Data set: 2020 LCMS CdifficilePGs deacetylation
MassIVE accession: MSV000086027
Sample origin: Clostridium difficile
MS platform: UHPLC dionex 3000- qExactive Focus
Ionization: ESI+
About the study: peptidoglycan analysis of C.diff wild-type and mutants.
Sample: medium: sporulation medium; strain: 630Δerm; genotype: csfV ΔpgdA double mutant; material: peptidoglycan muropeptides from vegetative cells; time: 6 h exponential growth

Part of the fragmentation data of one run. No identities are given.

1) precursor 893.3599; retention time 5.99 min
80.9277 27
372.0038 27
593.2374 57
691.2821 48
704.2747 36
722.2740 100

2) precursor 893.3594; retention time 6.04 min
68.9139 1
340.1352 2
574.2275 2
592.2330 8
690.2800 7
691.2784 2
703.2615 8
721.2747 7
722.2769 1
876.3455 2
893.3603 100

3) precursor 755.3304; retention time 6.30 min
67.0971 4
128.0714 6
173.0922 100
174.0958 22
180.9726 5
188.0924 8
193.0941 6
239.1023 19
260.1157 6
278.1355 69
279.1391 38
280.1405 9
291.7288 5
302.1347 60
303.1376 28
312.8595 5
331.1505 8
332.1529 18
349.1615 22
350.1631 17
373.1748 6
374.1743 6
407.1769 21
408.1803 30
409.1826 4
479.2139 6
516.8405 6
738.3171 8

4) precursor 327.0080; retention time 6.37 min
89.0602 3
98.9846 100
174.9923 29
176.9888 6
228.9784 11
246.9889 3
250.9995 2

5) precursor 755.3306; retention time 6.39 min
121.0982 4
173.0922 100
202.0581 5
215.2532 5
232.1184 7
239.1022 10
260.1152 19
278.1352 92
279.1393 6
302.1353 74
303.0016 5
303.1369 8
303.1538 6
311.9474 4
331.1497 24
332.1506 6
349.1612 32
373.1729 10
407.1780 42
408.1811 7
478.2132 8
604.1507 5
604.4311 6
736.3160 6

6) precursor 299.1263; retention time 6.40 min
57.0706 6
130.9386 51
132.9344 3
153.0137 11
187.0012 100
188.0041 10
188.9971 12
243.0631 3

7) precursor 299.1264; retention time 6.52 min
57.0707 9
130.9386 43
132.9344 2
153.0137 9
187.0012 100
188.0047 8
188.9969 11
243.0636 3

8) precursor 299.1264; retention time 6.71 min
57.0707 7
130.9386 50
132.9344 5
153.0136 9
187.0012 100
188.0038 7
188.9964 12
243.0641 5
252.9184 3

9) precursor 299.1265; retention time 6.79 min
57.0707 7
130.9386 49
132.9347 3
153.0141 6
187.0012 100
188.0044 8
188.9962 12
243.0643 2

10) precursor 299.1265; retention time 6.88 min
57.0707 7
130.9387 51
132.9344 5
153.0134 10
187.0013 100
188.0043 7
188.9967 12
243.0636 5
252.9190 3
270.9294 2

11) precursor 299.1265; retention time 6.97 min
57.0707 8
130.9387 49
132.9344 6
153.0134 8
187.0012 100
188.0042 7
188.9967 13
243.0641 4
252.9185 2

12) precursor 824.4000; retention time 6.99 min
119.1047 2
123.0338 2
175.1187 19
301.0841 2
347.2052 2
376.4541 2
476.2491 3
667.0826 2
795.2852 2
806.3968 3
807.3859 3
824.4004 100

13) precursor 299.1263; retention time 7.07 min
57.0706 8
89.0599 2
130.9386 50
153.0138 13
187.0012 100
188.0037 9
188.9962 12
243.0634 3

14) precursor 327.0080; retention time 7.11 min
98.9846 100
133.0866 2
174.9923 27
176.9888 6
228.9783 10
246.9897 3
251.0000 3

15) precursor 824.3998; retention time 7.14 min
111.9203 5
113.0728 5
173.0925 10
175.1190 100
176.1230 24
298.9781 6
347.2049 31
348.2080 21
476.2514 8
477.2493 21
807.3973 21
808.3858 22

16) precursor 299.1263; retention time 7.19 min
57.0707 8
130.9386 54
132.9345 4
153.0139 10
187.0013 100
188.0043 8
188.9969 12
243.0637 3

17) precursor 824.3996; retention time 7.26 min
175.1186 16
330.1757 3
347.2040 8
397.2491 2
453.4745 3
459.2202 2
476.2475 3
824.4000 100

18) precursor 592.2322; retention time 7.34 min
65.0819 1
138.0552 5
138.1516 1
141.9127 1
148.8463 1
168.0652 2
173.8780 1
186.0771 2
188.1768 1
204.0875 2
318.1172 4
355.0687 1
389.1536 7
394.1178 4
476.3340 1
511.2422 1
521.1960 19
522.1996 5
592.2324 100

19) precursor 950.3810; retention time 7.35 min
111.0841 1
227.8349 1
335.7338 1
546.2291 2
574.2206 1
592.2332 12
593.2373 2
675.2716 6
703.2662 12
704.2659 5
747.2992 13
748.3063 6
749.3071 2
933.3639 2
950.3815 100

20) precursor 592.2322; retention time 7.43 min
138.0553 1
204.0877 1
318.1155 2
389.1526 6
390.1584 1
521.1962 15
522.1999 5
523.2011 1
592.2325 100

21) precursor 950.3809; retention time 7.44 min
124.9754 1
149.0360 1
173.0944 1
244.1136 1
377.1671 1
500.1800 1
544.1857 1
546.2290 3
574.2197 1
592.2339 8
593.2391 1
675.2701 5
676.2701 1
703.2646 11
704.2704 6
721.2672 1
747.3059 11
748.3036 5
875.3585 1
876.3385 1
932.3763 2
933.3669 3
950.3815 100

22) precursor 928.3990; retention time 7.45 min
173.0921 100
174.0958 37
239.1019 14
248.1239 100
249.1270 41
250.1289 25
260.1129 14
302.1345 76
303.1348 43
304.1398 22
331.1507 28
332.1537 13
349.1603 33
350.1635 18
351.1668 15
373.1717 20
375.1761 16
377.1661 76
378.1696 44
379.1718 36
448.2018 15
449.2064 19
450.2090 14
709.3156 27
725.3163 19
726.3237 29
727.3254 70
728.3240 24

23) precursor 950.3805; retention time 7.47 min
77.0950 20
93.8973 20
184.8658 23
207.0114 23
304.3526 25
314.9430 21
492.7960 29
593.2379 51
632.8929 28
704.2695 38
748.3096 100

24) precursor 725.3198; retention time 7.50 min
173.0922 100
174.0953 38
175.0971 10
188.0921 8
232.1183 17
239.1024 9
248.1241 86
249.1274 43
250.1293 41
260.1128 16
261.1159 17
278.1224 8
302.1354 48
303.1338 41
304.1361 29
331.1506 22
332.1518 9
333.1552 24
349.1605 23
350.1646 16
351.1658 23
373.1727 16
375.1751 9
377.1660 29
378.1692 38
379.1722 29
450.2085 16
709.3125 16

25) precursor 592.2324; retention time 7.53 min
138.0547 2
318.1161 3
389.1521 5
390.1530 1
409.0214 1
521.1955 17
522.1991 4
523.1995 1
592.2323 100

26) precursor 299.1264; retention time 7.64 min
57.0707 7
130.9387 44
153.0136 7
187.0012 100
188.0041 7
188.9967 10

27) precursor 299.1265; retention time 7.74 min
57.0707 6
130.9386 49
132.9344 3
153.0137 9
187.0012 100
188.0034 8
188.9959 11
243.0627 5

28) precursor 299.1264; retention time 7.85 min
57.0707 7
130.9388 52
132.9344 6
153.0138 8
187.0013 100
188.0030 3
188.9971 10
243.0635 2

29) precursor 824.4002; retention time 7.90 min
139.1088 1
173.0924 2
175.1192 15
202.9172 1
249.2141 1
302.1343 3
331.1562 1
343.4146 1
347.2042 18
348.2052 2
430.2410 1
458.8604 2
476.2492 6
477.2485 2
705.1356 1
807.3865 2
824.3996 100

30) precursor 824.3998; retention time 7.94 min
143.8495 10
173.0935 13
175.1191 88
176.1233 16
285.0449 10
302.1345 18
317.9209 10
320.7960 13
347.2048 100
348.2048 70
349.2108 10
476.2444 17
807.3989 17
808.3923 17

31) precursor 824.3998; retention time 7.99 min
173.0923 3
175.1190 14
176.1224 1
232.1176 1
267.1436 1
278.1262 1
302.1354 2
303.1582 1
330.1781 3
331.1492 1
347.2035 19
348.2065 3
349.1608 1
413.2153 2
414.2017 1
458.2383 1
459.2204 3
460.2228 1
476.2460 5
477.2489 2
547.2847 1
635.4698 1
779.3718 2
780.3844 1
806.3979 4
807.3884 3
808.3804 1
824.3998 100

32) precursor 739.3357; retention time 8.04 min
128.0699 6
140.9635 4
173.0921 100
174.0960 9
188.0911 6
195.0751 4
207.1349 4
232.1162 6
239.0988 7
260.1129 8
262.1397 74
263.1407 7
278.1248 7
299.0581 8
302.1355 70
303.1559 20
331.1503 20
349.1607 39
352.6734 6
373.1702 24
391.1833 37
675.3431 7

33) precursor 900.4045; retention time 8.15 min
146.8815 5
163.0722 6
173.0924 91
174.0953 8
188.0915 5
239.1035 10
260.1129 10
262.1397 100
263.1437 23
278.1231 12
302.1340 91
303.1375 11
313.1147 6
331.1490 28
332.1561 6
349.1600 28
373.1718 31
391.1825 76
392.1840 18
462.2190 20
580.9406 5
632.2783 9
704.5098 6
721.3210 21
722.3253 11
739.3342 63
740.3395 35
741.3248 8

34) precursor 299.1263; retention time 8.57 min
57.0706 8
130.9386 51
132.9341 3
153.0132 10
187.0011 100
188.0048 4
188.9967 12
243.0628 5

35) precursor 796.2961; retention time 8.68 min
120.9507 5
202.9958 7
280.8415 6
501.1714 47
502.1730 10
521.1936 41
525.9374 8
674.0281 9
796.2983 100

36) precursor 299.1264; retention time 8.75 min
57.0707 6
130.9387 46
132.9346 7
153.0138 3
187.0012 100
188.0042 9
188.9973 10
243.0630 3

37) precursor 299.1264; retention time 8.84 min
57.0707 7
130.9387 56
132.9345 4
153.0133 9
187.0011 100
188.0042 10
188.9963 13
243.0640 3
283.1749 2

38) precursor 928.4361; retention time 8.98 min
170.9577 5
173.0928 46
204.0880 6
260.1136 9
262.1402 54
263.1434 6
270.1465 5
288.1552 97
303.1555 10
314.2955 5
331.1506 10
341.1825 7
349.1602 10
359.1935 39
377.2036 100
378.2063 25
431.2335 5
446.2130 25
448.2401 31
600.2883 10
618.2944 11
619.2977 9
636.3062 8
690.3353 10
707.3452 30
708.3405 17
725.3583 60
726.3572 26

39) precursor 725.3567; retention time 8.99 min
173.0920 85
174.0950 15
187.1071 12
188.0920 14
260.1125 10
261.1161 12
262.1395 79
263.1434 46
288.1559 100
289.1592 66
303.1546 12
304.1599 16
331.1498 15
332.1520 10
341.1829 13
342.1837 10
349.1601 29
359.1938 34
360.1961 17
377.2030 50
378.2062 73
379.2047 11
447.2168 29
449.2430 15
601.2954 10
619.3004 26
637.3096 10
708.3441 33

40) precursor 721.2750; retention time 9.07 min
204.0869 1
518.1988 8
520.1736 1
547.2308 2
592.2313 9
593.2420 1
628.3939 1
721.2746 100

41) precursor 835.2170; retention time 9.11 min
149.9778 3
189.8484 3
223.1611 3
253.8691 3
405.1190 26
423.1275 14
465.1375 8
516.1473 18
517.1553 5
534.1604 100
535.1651 43
608.1972 23
609.1998 4
719.2255 5
737.2404 91
738.2394 48
739.2411 14

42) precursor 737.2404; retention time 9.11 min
136.9372 3
227.7618 4
273.0497 4
301.3612 3
359.1147 4
387.1068 4
405.1182 44
406.1204 6
423.1285 20
465.1409 5
475.7800 5
516.1528 24
534.1613 100
535.1626 30
608.1974 22
609.2013 5
719.2297 4
737.2443 68

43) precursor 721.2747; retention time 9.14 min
125.8416 24
173.0922 39
204.0864 23
262.1399 51
288.1549 33
335.6988 26
349.1618 34
398.1147 24
520.1982 28
594.2360 100

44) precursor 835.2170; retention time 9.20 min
405.1225 7
516.1507 23
521.7447 5
534.1006 6
534.1621 100
535.1621 32
536.1616 9
608.1970 27
670.2138 6
737.2355 68
738.2408 52

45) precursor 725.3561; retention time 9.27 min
173.0921 100
174.0962 40
175.0972 8
188.0916 6
230.1493 16
232.1165 6
240.1066 6
248.1600 58
249.1644 33
250.1658 16
260.1117 7
279.1265 8
302.1345 56
303.1333 31
304.1361 27
305.1603 7
331.1501 17
332.1506 16
333.1546 6
349.1597 13
350.1647 17
351.1666 17
373.1732 6
374.1737 9
375.1768 14
377.2045 7
378.2052 14
709.3469 15

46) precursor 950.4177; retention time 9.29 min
228.2257 2
328.2481 2
513.5446 2
530.5562 2
534.2558 3
563.5342 2
577.2252 2
592.2358 11
675.2678 4
691.6891 2
703.2612 16
704.2672 4
747.3413 11
950.4182 100

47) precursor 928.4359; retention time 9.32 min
173.0921 82
174.0961 8
204.0866 6
230.1502 16
239.1029 11
248.1604 65
249.1636 13
260.1126 12
278.1243 9
302.1346 100
303.1371 12
303.1545 7
331.1497 24
349.1607 26
359.1925 7
373.1724 26
374.1738 6
377.2031 43
378.2072 10
448.2396 13
478.2039 7
632.2768 15
633.2783 7
650.2852 7
707.3460 29
708.3485 13
725.3561 52
726.3591 30

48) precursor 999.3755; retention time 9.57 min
244.0787 2
318.1158 5
411.1374 5
449.1733 7
501.1692 33
502.1725 9
521.1956 100
522.1987 31
523.2004 4
632.2258 2
704.2482 41
705.2511 20
706.2529 4
927.3536 8
928.3566 5
999.3748 56

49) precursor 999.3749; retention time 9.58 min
204.0870 2
318.1181 5
351.1167 2
411.1385 5
412.1419 3
449.1767 7
450.1790 7
501.1704 32
502.1727 30
503.1773 7
521.1955 100
522.1989 98
523.2009 27
633.2345 2
704.2493 27
705.2517 58
706.2545 25
707.2587 2
797.3010 2
928.3569 13
929.3575 6

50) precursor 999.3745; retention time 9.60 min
90.9461 2
138.0553 9
168.0662 4
186.0761 4
204.0872 20
230.0841 4
276.1093 3
296.1367 3
318.1163 5
411.1390 4
412.1428 3
413.1452 3
449.1739 9
450.1803 4
501.1696 29
502.1705 38
503.1730 29
504.1773 4
521.1958 98
522.1997 89
523.2012 100
524.2046 18
704.2449 23
705.2526 44
706.2555 66
707.2568 24
929.3608 22
930.3632 3

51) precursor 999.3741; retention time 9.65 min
244.0783 2
318.1153 5
411.1385 5
449.1739 5
501.1693 30
502.1738 11
521.1956 100
522.1985 30
523.2014 4
632.2295 2
704.2485 41
705.2516 19
706.2491 4
927.3528 8
928.3546 5
999.3747 60
